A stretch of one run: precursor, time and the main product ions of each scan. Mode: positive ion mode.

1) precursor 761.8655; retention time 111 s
strong (>30%): 126.0543 167.0339 197.0456 204.0870 274.0910 292.1018
medium (5-30%): 116.0688 121.0273 138.0550 144.0664 151.0403 168.0645 179.0326 183.1489 186.0774 196.0625 211.1437 214.0711 215.0542 229.1535 232.0802 256.0799 275.0954 312.1942 377.1481 751.4302 752.4431 753.4147

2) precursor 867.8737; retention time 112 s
strong (>30%): 274.0916 545.2928
medium (5-30%): 121.0279 126.0540 167.0334 172.0592 179.0347 181.0965 186.0766 196.0595 197.0446 199.1076 204.0868 214.0734 215.0547 215.1380 232.0811 256.0796 275.0948 292.1013 294.1794 312.1897 366.1418 426.2358 444.2437 536.3058 546.2972 787.4155

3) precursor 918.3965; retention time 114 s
strong (>30%): 167.0338 204.0876 274.0927 292.1037 545.2896 655.3619
medium (5-30%): 126.0569 138.0551 168.0629 179.0334 186.0768 196.0585 197.0451 205.0764 212.1004 214.0725 215.0553 231.0983 256.0834 275.0928 293.1037 312.1951 366.1349 426.2325 546.2902 656.3629 888.4672 889.4614

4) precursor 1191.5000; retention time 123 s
strong (>30%): 462.2666 463.2689 480.2770 498.2878
medium (5-30%): 337.2510 464.2691 481.2786 482.2776 499.2903 500.2890 516.2976 517.3001 1013.5770 1014.5792 1031.5885 1032.5872 1111.5453
weak (<5%): 126.0221 338.2553 478.2620 496.2754 514.2841 995.5635 1015.5797 1033.5847 1093.5312 1112.5474 1113.5497

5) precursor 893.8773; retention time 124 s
strong (>30%): 462.2660 480.2759
medium (5-30%): 337.2529 338.2533 463.2703 464.2682 481.2812 498.2863 499.2896 516.2960
weak (<5%): 126.0222 208.0630 209.1336 227.1396 227.1781 319.2405 478.2594 482.2794 500.2882 517.2991

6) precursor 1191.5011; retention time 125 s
strong (>30%): 462.2683 480.2752 481.2810 498.2885
medium (5-30%): 139.0531 177.1348 204.0878 264.0640 337.2532 356.2679 377.2214 452.2169 460.2516 462.2095 463.2685 464.2621 479.2629 482.2741 499.2989 500.2897 512.2486 514.2929 516.2953 528.1927 631.1829 677.3188 1031.5859 1032.5546

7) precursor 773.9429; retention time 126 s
strong (>30%): 126.0220 462.2663 480.2768
medium (5-30%): 319.2407 337.2516 338.2553 355.2624 463.2689 481.2797 482.2778 498.2859
weak (<5%): 128.0171 159.1162 161.1321 199.1486 208.0633 356.2651 373.2708 450.2662 464.2665 483.2769 499.2887

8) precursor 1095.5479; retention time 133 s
strong (>30%): 462.2660 463.2699 480.2766 498.2870
medium (5-30%): 337.2524 464.2704 481.2791 482.2862 499.2895 516.2968 517.2990 520.3101 1015.5969
weak (<5%): 126.0211 204.0830 319.2432 367.1776 465.2768 500.2880 502.2969 504.3124 518.2886 522.3263 538.3153 997.5823 1031.5835

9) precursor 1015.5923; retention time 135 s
strong (>30%): 462.2657 463.2695 480.2764
medium (5-30%): 227.1451 337.2521 338.2550 354.1735 464.2678 465.2627 479.2704 481.2812 482.2751 498.2881 499.2896 499.3320 516.2952
weak (<5%): 208.0683 241.1954 316.1414 317.2261 320.2419 478.2599 482.1508 483.2729 498.2214 500.2821 517.3023 570.2258

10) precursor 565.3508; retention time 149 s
strong (>30%): 126.0212 144.1027 440.3355 441.3405 565.3534
medium (5-30%): 85.0303 95.0896 121.1001 128.0170 157.0430 159.1154 167.1435 184.0740 213.1243 251.2351 296.2603 315.2535 353.2654 386.2354 387.2353 404.2494 411.1905 438.3259 439.3450 442.3278 451.2805 493.1872 563.3377

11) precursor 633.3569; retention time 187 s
strong (>30%): 633.3567
medium (5-30%): 84.0423 85.0276 93.0700 117.0732 119.0865 130.0491 131.0823 140.0676 144.1009 145.0967 147.1134 148.0373 148.1076 157.0982 161.1345 164.0374 165.0894 169.1025 173.1305 183.1192 184.0726 201.1691 209.1382 211.1472 273.1798 472.3393 506.2478

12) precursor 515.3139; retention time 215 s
strong (>30%): 104.1071 313.2730 459.2474
medium (5-30%): 146.9815 460.2507 478.3265
weak (<5%): 86.0968 164.9927 184.0743 216.9789 314.2753 415.2210 485.7754

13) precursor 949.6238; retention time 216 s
strong (>30%): 184.0731 496.3365 497.3431
medium (5-30%): 104.1070 185.0729 258.1096 313.2723 478.3263 498.3471
weak (<5%): 86.0925 105.0986 267.1541 274.1154 454.3505 459.1968 459.2369 479.3300 495.0200 496.4262 499.3396 519.3020

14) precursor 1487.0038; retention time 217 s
strong (>30%): 496.3398 991.6704
medium (5-30%): 104.1068 184.0734 497.3430 992.6742 993.6762
weak (<5%): 478.3286 498.3466 510.3545 599.4401

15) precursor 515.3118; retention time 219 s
strong (>30%): 104.1071 459.2474
medium (5-30%): 146.9818 313.2729 460.2502
weak (<5%): 86.0987 164.9911 176.9915 184.0741 313.2154 314.2767 415.2219 478.3272

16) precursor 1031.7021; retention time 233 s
strong (>30%): 104.1072 184.0742 510.3533 522.3551 523.3564
medium (5-30%): 485.2572 492.3485 493.3486 504.3371 511.2886 511.3585 512.3558 524.3545 532.3364 544.3311 1031.6980
weak (<5%): 105.1096 146.9829 186.0800 193.0785 258.1041 289.9930 339.2912 505.3505 508.3765 519.3333 525.3774 625.4510

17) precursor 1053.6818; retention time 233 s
strong (>30%): 104.1060 473.2633 485.2648 522.3527 532.3371 533.3393 544.3352
medium (5-30%): 105.1120 105.1313 184.0711 327.2108 327.3087 473.2166 474.2635 475.2874 486.2578 497.3310 504.3412 518.3256 522.2969 523.3577 524.3372 532.2418 534.3297 545.3384 546.3314 547.3481 1053.6801

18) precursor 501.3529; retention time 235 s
strong (>30%): 501.3528
medium (5-30%): 184.0728 185.0753 223.0054 290.1489 473.3051
weak (<5%): 86.0920 87.1019 95.0884 104.1067 106.1074 121.0661 133.0891 149.0105 173.0900 186.0758 189.1210 196.8376 201.0620 218.1080 258.1149 300.0278 375.1978 381.2043 404.8654 471.2928 483.3427 492.3523

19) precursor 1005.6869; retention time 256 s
strong (>30%): 184.0729 524.3695 525.3740
medium (5-30%): 104.1066 506.3581 526.3717
weak (<5%): 185.0749 258.1122 341.3067 522.3533 526.2924 546.3507

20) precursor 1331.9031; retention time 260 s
strong (>30%): 546.3523 547.3526
medium (5-30%): 104.1067 487.2791 488.2858 538.3850 548.3586 1069.7162 1070.7208 1071.7272
weak (<5%): 86.0965 105.1101 524.3711 1067.7030

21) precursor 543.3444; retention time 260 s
strong (>30%): 104.1070 487.2787
medium (5-30%): 146.9817 341.3047 488.2805
weak (<5%): 86.0981 164.9908 176.9920 342.3087 443.2525

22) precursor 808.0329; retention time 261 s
strong (>30%): 104.1067 487.2784 546.3532
medium (5-30%): 105.1125 184.0734 341.3051 488.2836 524.3533 547.3533 548.3651
weak (<5%): 86.0551 86.0953 98.0215 102.0526 146.9830 185.0767 198.0885 342.2610 469.2632 487.2046 488.2222 489.2881 538.4065 543.3395 544.3237 546.4567 805.0242 805.5114

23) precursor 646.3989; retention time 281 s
strong (>30%): 469.3640 470.3675
medium (5-30%): 199.0217 471.3714 646.3991
weak (<5%): 165.0884 181.0105 184.0748 451.3574 468.3549 627.3906

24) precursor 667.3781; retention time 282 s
strong (>30%): 622.0259 667.3768
medium (5-30%): 124.1288 159.0027 184.0705 199.1129 468.3562 476.0041 477.9882 501.3092 540.0039 540.1461 621.8799 623.0325 647.4016 664.4662
weak (<5%): 104.9930 132.9862 162.9927 221.0029 223.0186 256.2054 289.9321 320.2214 339.2945 383.1473 557.9844 587.5112

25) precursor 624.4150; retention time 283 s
strong (>30%): 622.0291
medium (5-30%): 477.9876 540.0061 558.0172
weak (<5%): 331.9528 393.9715 413.9756 415.9720 455.9865 457.9788 475.9934 541.0094

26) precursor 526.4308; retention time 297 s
strong (>30%): 133.0864 177.1116 184.0740
medium (5-30%): 86.0951 89.0583 104.1060 105.1064 124.9991 130.0872 142.9260 157.0181 163.0182 175.0357 185.0763 186.1033 221.1447 239.1482 282.2632 320.1714 327.2034 328.2112 329.2118 341.3077 354.3182 366.3062 411.2841 489.1095 524.3662

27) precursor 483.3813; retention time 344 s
strong (>30%): 483.3803
medium (5-30%): 163.1480 223.1868 441.3333
weak (<5%): 167.0989 179.1792 203.1373 262.1911 341.3100 468.2333

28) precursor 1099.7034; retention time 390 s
strong (>30%): 204.0875
medium (5-30%): 126.0536 138.0538 186.0766 187.0844 205.0895 222.1003 264.2703 300.2926 366.1367 554.5137 555.5173 572.5225 573.5175 781.5596 782.5787
weak (<5%): 93.0720 139.0473 144.0666 168.0635 186.0469 204.0414 282.2822 500.3199 536.5049 555.4415 556.5225 780.5436

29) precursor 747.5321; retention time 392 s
strong (>30%): 184.0733
medium (5-30%): 121.1013 125.0017 133.0868 177.1118 178.1164 185.0773 221.1380 239.1407
weak (<5%): 79.0563 85.1064 95.0808 111.1193 118.0744 175.0908 188.1020 208.1403 218.9149 283.1726 416.7603 421.2351 425.1810 427.3065 463.2739 567.2994 606.5695 657.3863 735.4633

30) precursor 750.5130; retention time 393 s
strong (>30%): 133.0868 184.0733
medium (5-30%): 79.0652 97.1050 113.1351 120.0146 127.1421 143.0884 144.0810 146.9830 177.1129 178.1039 184.0158 185.0802 239.1523 258.1760 292.3072 310.3054 320.3392 336.0710 336.2499 377.2107 380.0859 395.2155 469.3414 539.4385 571.4719 709.9552

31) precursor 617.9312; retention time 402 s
strong (>30%): 89.0584 133.0858 477.9882 540.0049 558.0159
medium (5-30%): 87.0456 117.0882 164.1056 177.1101 178.1163 195.1232 221.1461 245.9414 262.2554 267.9465 283.1797 333.1912 334.1918 347.1711 351.9572 377.2136 393.9653 413.9535 413.9860 441.3175 457.9809 475.9854 615.5741

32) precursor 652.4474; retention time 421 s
strong (>30%): 218.1533 435.2995
medium (5-30%): 184.0721 219.1569 264.2675 436.2993 437.3040 634.6489
weak (<5%): 86.0958 87.0444 114.0647 135.1131 148.0723 165.0868 178.1232 218.0818 222.1915 235.1784 295.2321 295.2629 299.2111 340.1242 363.9397 434.2969 475.4438 632.6309 635.9459 650.6688

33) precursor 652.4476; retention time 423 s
strong (>30%): 218.1537 435.3020
medium (5-30%): 110.1035 151.1526 158.0990 176.0984 178.1197 184.0736 185.0767 201.1243 202.1197 219.1586 236.2386 264.2695 265.2712 266.2840 273.1899 280.2690 293.2271 369.3352 435.1925 436.3062 437.3051 462.3441 496.2749 508.1318 636.6147 650.4438

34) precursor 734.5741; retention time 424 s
strong (>30%): 184.0725 282.2783 554.5150
medium (5-30%): 90.0519 112.1186 117.0898 126.0107 185.0767 247.2397 253.2743 264.2676 265.2517 270.2745 272.2593 283.2812 300.2834 301.3002 314.2691 328.2814 518.4843 536.4349 536.4991 537.5078 551.3626 555.5134 556.5237 572.5246 573.5178

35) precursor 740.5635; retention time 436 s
strong (>30%): 740.5655
medium (5-30%): 87.0447 107.0718 115.0754 117.0892 164.0114 175.1356 177.1166 184.0697 186.1170 244.1709 352.2209 383.1942 405.7759 408.2893 409.2702 429.3011 437.7803 444.3169 445.9260 447.2986 486.2997 494.3647 505.3405 563.3793 583.3381 679.4456 699.9621

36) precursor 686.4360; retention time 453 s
strong (>30%): 686.4373
medium (5-30%): 282.2758
weak (<5%): 171.0346 214.1416 240.1272 258.1729 301.2969 332.2162 357.1565 371.2437 389.2547 401.2479 440.2130 442.2022 467.3118 497.2727 498.2673 505.3125 508.5073 519.3346 550.4775 554.3361 555.3467 578.8206 610.3865 631.5549 647.8480 649.7349

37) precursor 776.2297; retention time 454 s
strong (>30%): 223.0639 225.0452 299.0621 355.0690 356.0703 357.0673 359.0307 371.1023 429.0864
medium (5-30%): 167.0563 184.0712 224.0643 266.9978 281.0528 282.0444 285.0111 287.9825 297.0770 300.0616 301.0607 303.0133 341.0184 360.0265 361.0228 372.0964 373.0830 375.0789 445.1146

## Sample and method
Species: Mus musculus
Instrument: impact
Study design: Fecal metabolomics of ApoE knockout mice kept under normal oxygen or hypoxia, with some animals also given antibiotics. The design tests how hypoxia and antibiotic treatment change the fecal metabolome.
Run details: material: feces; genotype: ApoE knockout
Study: ApoE-Knockout Mice Hypoxia Antibiotics
Repository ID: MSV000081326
